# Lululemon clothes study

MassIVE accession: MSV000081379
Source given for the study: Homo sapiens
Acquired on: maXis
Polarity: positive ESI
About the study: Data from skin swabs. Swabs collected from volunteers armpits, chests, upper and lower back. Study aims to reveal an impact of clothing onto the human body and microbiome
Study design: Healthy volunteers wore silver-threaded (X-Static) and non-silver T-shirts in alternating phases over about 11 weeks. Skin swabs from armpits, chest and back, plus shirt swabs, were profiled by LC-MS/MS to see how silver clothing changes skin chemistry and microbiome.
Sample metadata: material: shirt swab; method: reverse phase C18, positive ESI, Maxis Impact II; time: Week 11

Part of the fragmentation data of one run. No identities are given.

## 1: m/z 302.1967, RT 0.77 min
m/z;rel. int.
84.0851;4
102.0664;3
102.0906;16
103.0950;4
104.0902;4
123.1167;13
128.1079;4
137.0704;3
140.1111;4
142.0816;3
151.1447;2
157.0828;4
162.0814;3
182.8775;3
184.1715;3
187.0566;2
202.0565;3
202.1025;7
203.0598;3
205.9504;2
221.0593;3
222.0639;2
225.0505;2
226.8976;2
240.2020;3
241.1443;3
262.1124;3
262.9804;3
270.0908;2
274.9893;3
281.9915;2
296.8738;2
298.8535;2
299.8114;3
302.1964;100

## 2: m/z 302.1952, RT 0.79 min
m/z;rel. int.
101.9859;1
102.0935;25
105.0148;1
109.0299;5
111.0878;3
121.0996;3
123.1170;4
128.1080;5
177.0511;4
183.1066;5
184.1726;3
185.0791;5
202.1047;8
206.1535;4
255.9619;3
267.1696;4
275.9976;3
285.1708;3
286.1907;2
302.1979;100

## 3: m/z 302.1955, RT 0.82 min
m/z;rel. int.
98.9640;5
101.8976;6
102.0915;22
103.0952;5
123.1159;7
128.1059;5
143.1116;8
147.0405;5
157.0806;4
162.0741;4
171.0535;7
172.9601;4
180.9306;6
183.1042;5
202.1037;6
203.1084;3
213.0879;5
222.0584;4
225.0748;6
230.1221;4
234.9902;5
241.1416;6
246.1400;4
249.2397;3
282.1726;7
287.0711;5
288.1214;4
300.1500;3
302.1963;100

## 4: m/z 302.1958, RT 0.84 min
m/z;rel. int.
95.0707;4
102.0914;20
103.0954;3
103.1156;5
104.0987;5
123.1161;10
157.0834;3
158.0783;3
160.1205;6
162.0789;6
171.0616;5
198.1275;3
202.1086;6
205.0376;3
209.1904;5
212.2576;1
221.1043;6
227.1684;3
231.0599;3
233.9417;5
256.0456;5
258.0123;4
262.0005;1
267.0858;3
271.1859;3
285.0036;4
286.1208;3
294.3514;2
302.1981;100

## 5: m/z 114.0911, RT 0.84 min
m/z;rel. int.
87.0437;17
114.0923;100

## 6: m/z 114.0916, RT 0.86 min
m/z;rel. int.
87.0472;12
114.0924;100

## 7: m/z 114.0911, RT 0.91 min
m/z;rel. int.
113.0246;12
113.0569;10
114.0267;7
114.0607;5
114.0917;100
114.1181;9

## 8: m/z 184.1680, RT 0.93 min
m/z;rel. int.
89.9396;68
97.9718;100
102.0926;44
103.0951;68
121.0646;85
123.0778;79
137.0939;65
141.9393;56
141.9607;82
147.0742;97
149.0928;68
159.9613;79
165.0918;65
167.0709;82

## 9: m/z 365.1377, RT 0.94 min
m/z;rel. int.
85.1000;29
115.1097;23
181.0459;23
187.0271;23
204.1515;23
235.0484;19
291.1991;18
310.2145;19
347.2159;14
359.2412;16
363.1812;22
365.1355;100

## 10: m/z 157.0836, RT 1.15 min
m/z;rel. int.
83.0530;24
95.0744;30
97.0700;36
111.0816;24
141.0975;29
157.0872;100

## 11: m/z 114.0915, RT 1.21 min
m/z;rel. int.
95.0511;18
98.9700;21
114.0930;100

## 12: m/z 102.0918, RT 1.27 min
m/z;rel. int.
101.0534;14
101.0734;20
102.0922;100

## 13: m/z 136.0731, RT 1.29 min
m/z;rel. int.
118.9466;26
136.0735;100

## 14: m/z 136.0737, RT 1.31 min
m/z;rel. int.
134.8694;11
135.0823;17
136.0480;34
136.0748;100

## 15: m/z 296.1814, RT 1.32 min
m/z;rel. int.
91.0366;20
135.0823;27
161.0061;25
167.1072;25
181.0845;25
182.0912;30
183.0986;100
183.1879;17
184.1025;37
201.1155;18
233.0285;18
235.1248;13
269.1073;20
277.1707;15
294.1837;21

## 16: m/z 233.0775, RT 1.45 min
m/z;rel. int.
105.0336;25
114.0909;22
173.1309;19
180.1284;13
183.8438;5
199.0960;23
209.9806;23
216.0547;26
216.1869;18
233.0736;100

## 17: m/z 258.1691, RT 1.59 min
m/z;rel. int.
89.0600;23
114.1014;29
123.1156;23
125.0991;30
140.1422;28
141.1460;25
153.0807;24
155.0507;28
157.1232;25
165.0567;15
165.0951;12
216.1691;25
231.0466;26
234.9936;16
241.0461;16
242.0830;16
258.1703;100

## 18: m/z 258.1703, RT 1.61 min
m/z;rel. int.
105.0070;18
115.0928;14
123.1143;11
130.9780;14
142.0941;9
149.0569;10
157.1185;9
178.0284;13
179.0022;6
183.0211;8
187.9464;17
195.0340;9
199.0960;10
222.1243;9
225.1531;8
230.0683;10
231.0329;10
239.1271;7
258.1715;100

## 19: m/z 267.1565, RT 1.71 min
m/z;rel. int.
114.0909;25
191.1130;28
210.1220;16
221.0690;9
221.0956;21
227.0066;25
238.0505;21
249.0141;28
249.1472;30
249.2939;16
251.1683;14
267.1582;100

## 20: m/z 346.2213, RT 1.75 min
m/z;rel. int.
84.0825;18
95.0472;16
102.0948;34
123.1144;13
145.0477;8
146.1170;12
185.0386;16
213.0442;13
223.0447;18
231.1412;15
233.0813;21
260.2590;15
260.9824;8
265.0258;12
309.2013;13
327.1996;8
344.1794;13
346.2224;100

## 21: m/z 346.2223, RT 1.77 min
m/z;rel. int.
102.0767;24
102.0917;54
113.0614;10
123.0736;15
123.1156;15
124.1253;14
128.1083;17
145.0503;16
151.0766;15
183.0720;15
184.1649;11
185.1744;15
201.0872;6
218.1234;13
233.0756;13
234.0877;15
245.1602;7
281.1101;11
285.1042;11
303.1212;15
311.2326;12
328.1950;13
330.2076;12
346.2205;100

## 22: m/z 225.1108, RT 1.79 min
m/z;rel. int.
90.9796;21
105.0333;18
114.1013;23
129.0634;19
139.1208;19
151.1524;17
166.1201;15
169.0850;15
169.1238;18
189.1191;16
203.0035;15
207.1501;12
225.1109;100

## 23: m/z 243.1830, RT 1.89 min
m/z;rel. int.
81.0721;15
85.0631;16
95.0879;12
101.0630;11
102.0736;14
102.0903;51
123.1149;24
128.1080;14
130.0493;15
140.0311;12
141.0415;6
145.0478;18
162.0790;11
162.1576;19
173.1224;35
183.0932;13
184.1646;8
188.9901;10
193.1401;23
202.0652;13
202.1077;45
202.1926;6
215.0252;16
226.1155;16
228.1233;8
235.1122;18
241.1384;7
243.1815;100

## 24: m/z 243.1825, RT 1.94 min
m/z;rel. int.
101.0590;17
102.0685;25
102.0914;74
103.0956;32
123.0845;19
123.1164;50
124.1229;26
125.0610;19
128.1059;26
143.0734;18
166.1276;20
169.0719;24
171.1211;11
177.0884;22
184.1701;23
186.1102;14
189.1244;16
203.0260;20
203.1112;23
220.9972;25
221.0475;22
223.1339;13
224.0928;13
225.1135;17
225.1553;19
226.1396;12
243.1834;100

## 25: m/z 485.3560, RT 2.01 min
m/z;rel. int.
101.0633;15
102.0919;14
184.1657;13
197.0750;14
224.1023;6
245.1074;14
249.0893;8
279.1338;13
282.0527;9
283.1425;12
285.1617;18
297.1426;18
302.1904;18
337.1048;7
419.9987;6
429.9954;10
480.1004;9
485.3625;100

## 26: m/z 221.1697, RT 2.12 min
m/z;rel. int.
78.9364;25
85.0686;13
102.0910;94
123.1172;49
124.1164;27
131.1097;11
140.1489;14
184.1916;26
185.1333;14
193.1162;23
205.1026;17
213.7655;11
221.1715;100

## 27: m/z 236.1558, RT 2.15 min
m/z;rel. int.
91.0499;18
102.0903;49
103.0872;12
106.0378;25
107.0846;16
109.0655;18
123.1200;11
124.0986;11
124.1163;20
137.0591;17
153.0879;9
170.1141;35
174.0619;21
207.0526;14
216.1571;11
222.0199;14
222.0615;20
236.1568;100

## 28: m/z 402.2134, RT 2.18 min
m/z;rel. int.
114.0907;13
123.1148;17
124.1208;7
137.0568;9
162.0717;7
167.0712;10
184.0676;6
202.1063;41
203.1067;8
228.1180;9
233.0758;9
237.0280;9
239.0898;6
245.2101;8
260.9537;5
264.0868;9
274.1024;6
281.1168;11
285.0773;10
339.2542;10
344.9265;14
349.0144;10
357.1382;8
393.0475;5
400.1066;9
400.1982;6
402.2147;100

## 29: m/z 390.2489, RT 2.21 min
m/z;rel. int.
102.0937;20
107.0635;19
161.0643;17
173.0517;15
191.0822;27
193.0804;22
197.1165;19
205.0458;35
207.1070;23
210.0723;20
219.1007;17
221.0476;20
233.0769;17
239.0433;14
323.1667;22
325.1208;33
339.2208;16
345.0999;21
362.0471;15
372.2620;19
373.2309;21
388.2293;13
390.2497;100

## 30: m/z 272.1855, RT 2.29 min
m/z;rel. int.
102.0887;10
108.0964;14
113.0952;8
115.0370;8
123.1171;16
123.1620;7
125.0967;7
127.0757;13
140.1161;6
140.1433;10
141.1482;6
152.0842;10
153.0879;11
154.0899;12
155.9645;9
159.0737;5
165.0924;8
165.1282;13
171.1213;8
187.0053;13
199.0955;5
202.1022;6
225.0868;5
237.2242;9
239.1297;6
253.1568;8
253.1926;10
255.1729;9
260.0665;8
272.1883;100

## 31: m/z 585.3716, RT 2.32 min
m/z;rel. int.
102.0948;19
159.0435;13
184.1702;23
201.0476;13
202.1117;29
235.0025;10
241.1417;9
244.0232;12
284.1566;9
284.1801;11
287.0948;10
305.1110;18
305.1389;10
325.0240;11
325.2215;11
326.0984;10
339.1770;12
366.2732;15
367.1732;12
370.0676;12
370.1978;11
385.2756;21
387.1395;13
397.1402;10
398.1410;11
401.1467;10
402.1445;11
402.2204;12
442.1920;11
462.1104;10
468.1750;16
483.1722;10
486.3686;10
536.2023;20
575.0695;10
585.3752;100

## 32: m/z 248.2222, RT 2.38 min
m/z;rel. int.
106.0876;51
107.0901;17
153.0899;10
163.0716;14
187.0728;13
195.0970;13
211.1267;7
212.1349;19
212.1900;13
213.0844;13
213.1231;15
229.1498;17
231.0862;10
232.1652;15
233.0673;13
248.2203;100

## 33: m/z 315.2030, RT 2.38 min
m/z;rel. int.
91.0534;14
99.0450;16
102.0916;50
103.0950;20
105.0331;28
106.0355;21
128.1101;16
131.0457;22
140.9940;20
145.0522;17
147.1029;19
149.0595;100
158.0877;17
168.1380;15
177.0934;22
185.0897;18
185.9550;14
193.1243;24
199.0640;14
202.1063;23
214.1410;16
216.1243;19
225.9954;14
229.1498;18
243.0498;16
243.1833;23
246.1067;18
246.1341;54
247.0307;16
255.1657;16
261.1491;19
265.1420;20
297.1413;14
298.2030;18
303.1971;14
315.2016;97

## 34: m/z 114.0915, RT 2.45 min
m/z;rel. int.
80.4206;9
114.0917;100

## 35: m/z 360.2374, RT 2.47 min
m/z;rel. int.
97.0258;9
102.0915;42
103.0956;17
105.0288;13
128.1032;18
159.0228;12
159.0625;45
160.0642;10
161.0559;11
163.0744;17
172.1328;13
181.0544;22
191.0457;11
191.0788;12
197.1158;16
199.0498;10
199.0975;8
210.0456;14
211.0773;13
219.0499;10
225.1188;12
244.0752;11
260.1554;15
263.1770;13
279.0916;14
286.1631;11
313.0925;14
318.2050;21
324.2083;11
325.0874;9
342.1345;10
343.1335;9
345.2024;8
353.7126;11
358.2234;21
360.2380;100

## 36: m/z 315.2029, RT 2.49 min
m/z;rel. int.
99.0489;26
102.0965;18
103.0929;21
105.0391;31
113.0631;21
123.1152;20
145.0474;21
145.0954;20
149.0598;100
150.0586;23
170.1219;18
184.1670;19
197.1216;16
202.1005;25
206.0875;13
215.1475;16
228.1229;13
231.0559;17
235.1118;26
240.1648;16
246.0988;21
246.1329;72
257.1418;17
261.1201;15
272.0808;13
272.1433;17
279.1992;31
283.1328;21
298.0414;33
298.1996;21
299.2046;28
301.0711;20
302.1955;18
313.1210;18
313.1560;24
315.2040;29

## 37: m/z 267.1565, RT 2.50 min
m/z;rel. int.
95.0858;24
112.0890;18
113.0821;9
123.0865;21
133.0894;13
145.0522;24
167.0655;27
169.1181;12
174.0640;22
181.0816;19
189.1295;17
192.0878;12
207.1026;24
209.1163;22
215.1031;18
218.1167;21
231.1377;21
233.1129;16
235.1973;12
249.1094;31
249.1416;34
250.0666;16
250.1422;24
255.0512;24
265.0577;20
265.1031;15
265.1355;8
267.1529;100

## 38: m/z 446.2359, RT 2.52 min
m/z;rel. int.
102.0906;20
102.1148;4
105.0740;4
111.0445;5
121.0668;5
123.1132;5
135.0774;4
145.0620;4
172.0895;4
175.0740;15
184.1691;6
188.1150;4
193.0866;14
194.0925;6
199.1083;6
201.1305;4
211.1123;6
224.0301;5
229.1227;16
237.1012;4
247.1307;23
248.1363;16
265.1430;100
265.2072;5
266.1455;13
283.1541;9
285.1373;5
446.2367;54

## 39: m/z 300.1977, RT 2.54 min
m/z;rel. int.
81.0723;5
99.0436;10
102.0922;33
115.0400;9
116.0476;5
123.1167;31
124.1197;6
125.0947;5
127.0534;7
127.0759;5
131.0873;5
133.0486;7
145.0501;10
159.0684;9
160.0903;5
176.0895;5
181.1174;4
193.1456;15
194.1421;5
196.0810;5
197.0917;5
202.1071;40
206.1398;5
216.1221;48
217.1252;10
227.1024;5
242.1234;6
242.1451;7
247.0849;5
249.1490;5
257.2484;5
258.1851;5
267.1482;5
271.1630;5
291.1179;5
300.2010;100

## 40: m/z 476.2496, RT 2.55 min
m/z;rel. int.
99.0454;22
115.0393;17
161.0492;18
169.1707;24
187.0461;21
199.1099;16
202.0827;19
205.0747;16
208.0744;21
216.0696;31
216.1237;82
217.1259;47
233.1017;21
239.0469;18
242.1451;27
244.1191;38
245.0513;16
262.0876;21
262.1288;48
263.1332;17
264.0482;21
265.1280;27
267.1495;31
283.1541;22
291.0228;18
293.1174;21
301.0586;16
315.1413;16
337.1011;35
352.2328;17
371.1147;17
405.6671;22
424.1021;15
458.1895;16
470.0174;24
476.2494;100
